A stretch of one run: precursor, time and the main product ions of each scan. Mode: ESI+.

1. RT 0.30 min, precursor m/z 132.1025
132.1024	95
90.0565	3
87.1017	3
86.0981	100

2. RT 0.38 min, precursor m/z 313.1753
296.1104	8
217.1184	7
215.1385	5
183.0830	19
182.0813	100
165.0555	43
136.0752	51
132.1011	26
123.0469	12
119.0488	7

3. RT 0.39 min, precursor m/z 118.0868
118.0869	100
109.0700	1
103.0551	2

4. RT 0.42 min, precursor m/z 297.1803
182.0771	3
168.0928	3
167.0881	15
166.0861	100
150.0623	4
132.1022	18
131.0470	3
121.0846	7
120.0820	72
86.0988	4

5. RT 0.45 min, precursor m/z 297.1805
168.0901	2
167.0878	15
166.0866	100
149.0618	5
132.1029	22
131.0519	2
121.0856	5
120.0818	70
103.0534	3
86.0975	5

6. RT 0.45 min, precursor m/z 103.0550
103.0537	100
95.0527	23
77.0429	11

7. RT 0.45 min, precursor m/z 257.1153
257.1176	6
233.0779	9
184.0719	11
143.0890	7
133.1125	7
132.1026	100
126.0227	8
104.1096	14
86.0983	41
82.0672	6

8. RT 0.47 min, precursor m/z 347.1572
319.1501	16
219.1287	40
183.0849	13
182.0791	100
173.1283	19
166.0876	51
165.0554	37
136.0769	33
130.0846	14
120.0819	32

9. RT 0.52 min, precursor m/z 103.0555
103.0552	100
84.0456	14

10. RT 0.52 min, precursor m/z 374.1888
357.1742	9
329.2285	9
229.1167	15
201.1237	11
166.0879	20
147.1157	11
132.1031	100
120.0794	16
87.0990	12
86.1014	14

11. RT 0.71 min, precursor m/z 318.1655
318.1637	100
299.1729	41
229.1164	47
201.1232	45
188.0665	35
185.1277	40
173.1297	33
157.1346	41
133.0596	40
86.0984	47

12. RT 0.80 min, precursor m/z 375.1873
375.1858	100
258.1477	25
228.1288	31
205.0795	24
201.1270	23
189.1209	28
147.0760	29
130.0476	27
86.0991	31
84.0814	34

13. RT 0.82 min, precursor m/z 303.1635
303.1639	100
229.1199	43
215.1394	23
173.1267	25
171.1061	20
159.0736	28
157.1329	28
141.0640	25
133.0609	32
86.0988	68

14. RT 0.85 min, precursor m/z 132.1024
132.1012	59
121.0142	2
103.0563	22
103.0319	4
86.0983	100
84.9614	2

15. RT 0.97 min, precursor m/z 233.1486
233.1522	100
193.0029	10
188.9212	15
187.1398	25
185.1150	13
132.1017	25
116.0694	14
96.0892	12
89.0458	13
86.0998	67

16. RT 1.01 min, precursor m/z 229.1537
229.1519	100
215.1454	12
183.9890	11
157.0787	8
157.0601	12
156.0783	19
134.0598	12
129.0994	23
116.0184	10
86.0951	8

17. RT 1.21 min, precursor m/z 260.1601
260.1588	51
243.1320	100
242.1472	70
197.1287	46
189.1221	20
171.1120	23
149.0748	14
143.1174	14
132.1004	34
86.0981	40

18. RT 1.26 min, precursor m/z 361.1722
361.1683	100
359.2391	46
343.1578	26
285.1660	29
230.0761	42
216.0971	31
171.1161	25
166.0878	40
157.0847	27
86.0979	31

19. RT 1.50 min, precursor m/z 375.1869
375.1914	86
358.1679	30
357.1754	56
245.0774	39
242.1487	38
240.0933	35
215.1401	34
201.1209	40
102.0563	31
86.0988	100

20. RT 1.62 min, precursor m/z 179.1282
179.1265	65
157.1310	10
147.1098	21
132.1011	10
130.9801	12
130.0866	27
129.1014	43
119.0493	18
86.0975	100
84.0829	13

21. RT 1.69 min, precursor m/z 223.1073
223.1063	79
178.1021	5
177.1007	25
167.0865	6
166.0866	60
141.9605	4
129.1023	7
121.0850	7
120.0817	100
86.0981	11

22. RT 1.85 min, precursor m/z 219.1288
219.1283	35
185.1276	40
157.1342	87
156.0760	100
138.0654	10
129.1039	5
120.0793	9
116.0729	5
110.0703	24
86.0981	78

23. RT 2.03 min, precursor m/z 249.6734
228.1769	8
227.1756	30
200.1839	8
199.1802	71
175.1191	45
158.0916	14
129.1018	7
87.1000	9
86.0977	100
84.0817	7

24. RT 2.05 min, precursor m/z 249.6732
227.1749	35
200.1810	6
199.1798	60
176.1217	4
175.1189	53
158.0938	7
140.0805	5
110.0748	4
87.1005	9
86.0980	100

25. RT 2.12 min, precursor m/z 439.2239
439.2263	25
389.6903	9
355.1758	8
354.6741	34
354.1716	100
221.1018	7
215.1385	17
171.1127	38
143.1172	18
110.0719	13

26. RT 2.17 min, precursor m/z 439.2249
439.2256	22
355.1740	7
354.6729	28
354.1721	100
215.1389	16
213.1219	6
199.1072	6
171.1126	18
143.1178	18
110.0723	14

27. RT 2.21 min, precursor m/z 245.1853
245.1846	88
227.1393	3
199.1794	6
147.1135	3
132.1017	4
129.0993	3
120.0816	3
87.1025	6
86.0978	100
84.0816	3

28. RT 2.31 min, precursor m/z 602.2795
602.2774	100
600.3269	10
599.2925	6
318.1277	5
286.1751	10
230.1557	7
229.1539	54
183.1496	5
155.0807	7
127.0882	4

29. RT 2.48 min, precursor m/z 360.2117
246.1438	39
245.1284	25
243.1333	65
229.1172	58
217.1330	23
201.1238	25
189.1227	49
143.1188	28
116.0726	24
86.0980	100

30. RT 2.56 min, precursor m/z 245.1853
245.1843	79
242.1889	8
200.1835	6
199.1811	10
163.1515	6
147.1150	12
132.0992	12
130.0842	8
86.0976	100
84.0823	16

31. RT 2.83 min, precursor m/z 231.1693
231.1684	90
225.1137	9
210.1052	7
167.1078	7
161.1372	13
160.1351	100
157.1328	21
118.0750	9
102.0931	7
86.0977	74

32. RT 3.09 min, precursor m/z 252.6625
224.1786	30
221.1382	19
181.1355	23
167.0849	16
166.0861	16
143.0877	14
129.1013	62
120.0824	100
86.0958	18
84.0826	50

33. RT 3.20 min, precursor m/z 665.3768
665.3784	100
663.8588	17
663.3555	36
662.8517	15
662.3478	17
603.3129	18
385.1907	16
258.1404	18
229.1166	35
201.1209	25

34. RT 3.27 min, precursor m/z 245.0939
245.0928	100
236.0846	5
228.0470	5
170.0604	16
162.0241	15
145.0206	4
144.0120	12
142.0682	14
116.0168	17
112.0253	5

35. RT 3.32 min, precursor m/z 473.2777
473.2775	37
388.7316	11
388.2291	28
318.1794	11
314.6923	16
229.1543	100
201.1233	12
171.1124	27
120.0817	54
86.0981	26

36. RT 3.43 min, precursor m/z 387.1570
305.1878	27
228.1377	8
180.1026	100
159.0920	10
158.0888	9
132.1066	8
132.0844	12
120.0829	15
116.0678	10
86.0972	24

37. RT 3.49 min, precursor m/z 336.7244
327.7156	22
327.2112	31
299.2172	47
233.1430	31
214.1162	23
132.1002	52
130.0665	19
120.0818	75
86.0981	100
84.0826	20

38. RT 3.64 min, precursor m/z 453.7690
453.7673	38
452.1976	45
229.1540	100
199.1823	21
187.0708	26
147.1098	16
136.0743	38
129.1010	17
120.0823	19
86.0987	85

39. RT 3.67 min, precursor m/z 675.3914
673.3849	58
673.3101	44
672.6744	46
544.2978	100
431.2155	65
318.1275	63
300.1147	73
215.1394	41
171.0801	36
159.0891	34

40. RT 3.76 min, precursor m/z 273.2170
273.2152	100
232.1205	10
222.0995	8
199.1754	12
160.1350	29
146.9970	13
130.0902	8
116.9532	11
88.0387	9
86.0996	54

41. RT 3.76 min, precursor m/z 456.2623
456.2594	51
367.7140	74
341.1691	26
257.1847	53
245.1852	28
132.1030	99
129.1018	37
120.0810	50
110.0698	28
86.0976	100

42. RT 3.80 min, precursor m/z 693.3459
693.3434	100
528.2659	13
413.2388	16
344.1422	14
300.1536	53
229.1193	26
201.1228	24
185.1291	29
157.1331	20
86.0982	14

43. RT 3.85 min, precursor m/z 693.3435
693.3446	100
691.3206	57
657.3814	33
579.3107	64
300.1537	54
201.1209	31
157.1358	27
155.0813	29
120.0818	29
86.0978	27

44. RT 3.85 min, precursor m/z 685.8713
685.8740	100
682.3522	25
282.1852	20
225.1281	23
215.1399	23
214.1560	21
183.1486	28
129.1028	29
120.0808	25
86.0967	20

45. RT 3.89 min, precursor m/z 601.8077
601.8065	100
599.3358	20
598.6714	16
583.2938	26
506.3076	22
505.8002	26
481.2835	22
464.2694	18
239.1740	16
183.1510	20

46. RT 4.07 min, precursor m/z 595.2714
573.2612	12
572.2584	31
556.2390	11
555.2501	20
554.2458	100
537.2333	7
536.2316	24
518.2234	14
480.2767	7
462.2660	8

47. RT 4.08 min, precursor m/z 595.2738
573.2645	7
572.2551	32
556.2485	11
555.2498	30
554.2450	100
536.2356	20
518.2250	17
498.2878	7
480.2786	6
462.2696	16

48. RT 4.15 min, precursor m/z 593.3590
593.3591	89
572.2548	100
570.2369	35
555.2494	28
554.2455	77
553.2283	23
552.2311	76
536.2396	30
462.2680	36
86.0984	20

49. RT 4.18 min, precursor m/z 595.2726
593.3602	60
572.2564	100
571.2440	25
570.2408	55
555.2506	34
554.2397	91
553.2358	29
552.2270	52
536.2339	32
462.2683	32

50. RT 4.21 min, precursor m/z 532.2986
532.2961	63
514.2856	99
496.2749	99
480.2719	85
479.2661	52
478.2603	100
462.2669	67
460.2516	60
255.2095	58
126.0221	50

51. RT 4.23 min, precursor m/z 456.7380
456.7351	56
363.7038	49
352.1686	57
286.1369	100
187.0708	92
166.0865	67
159.0745	100
141.0692	53
120.0817	52
86.0978	92

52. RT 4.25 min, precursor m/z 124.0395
124.0405	100
113.9638	2

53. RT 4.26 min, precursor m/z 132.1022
132.1025	100
113.9679	23
86.0997	78

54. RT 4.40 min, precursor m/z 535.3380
535.3354	100
517.3236	14
498.2800	19
480.2879	13
335.2369	21
185.1283	15
148.0039	21
147.0783	15
130.0509	14
129.0650	16

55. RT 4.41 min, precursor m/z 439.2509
439.2505	71
422.2424	23
421.2388	100
379.1926	32
359.2924	20
341.2832	16
259.0963	10
185.1330	12
159.1139	19
131.0849	10

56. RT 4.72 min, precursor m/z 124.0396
124.0880	24
124.0372	100
123.0938	8
123.0581	3

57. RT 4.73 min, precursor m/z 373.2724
373.2711	100
371.2581	46
356.2680	44
355.2653	58
353.2477	49
337.2474	40
185.1338	41
175.1448	41
161.1300	45
147.1161	39

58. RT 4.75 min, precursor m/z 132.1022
132.1044	100
117.0456	6
113.9645	11
86.0983	100

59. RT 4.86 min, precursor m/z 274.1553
256.0450	20
250.1308	21
245.1278	6
229.0488	18
228.0466	100
223.1152	6
200.0511	7
195.0606	5
184.0721	7
155.0622	6

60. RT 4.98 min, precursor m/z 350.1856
350.1880	100
245.1527	30
234.1460	27
162.1115	31
162.0196	41
155.0757	21
142.0349	32
130.0492	35
85.0302	32
84.0445	39

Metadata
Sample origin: Mus musculus
Acquired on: maXis
Health: SI, NASH, obese
Material: feces
Extract: ethanol-water (9:1)
Treatment: high-fat diet
Method: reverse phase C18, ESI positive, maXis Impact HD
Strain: C57Bl/6
Antibiotics: none
Time: 11 months
Title: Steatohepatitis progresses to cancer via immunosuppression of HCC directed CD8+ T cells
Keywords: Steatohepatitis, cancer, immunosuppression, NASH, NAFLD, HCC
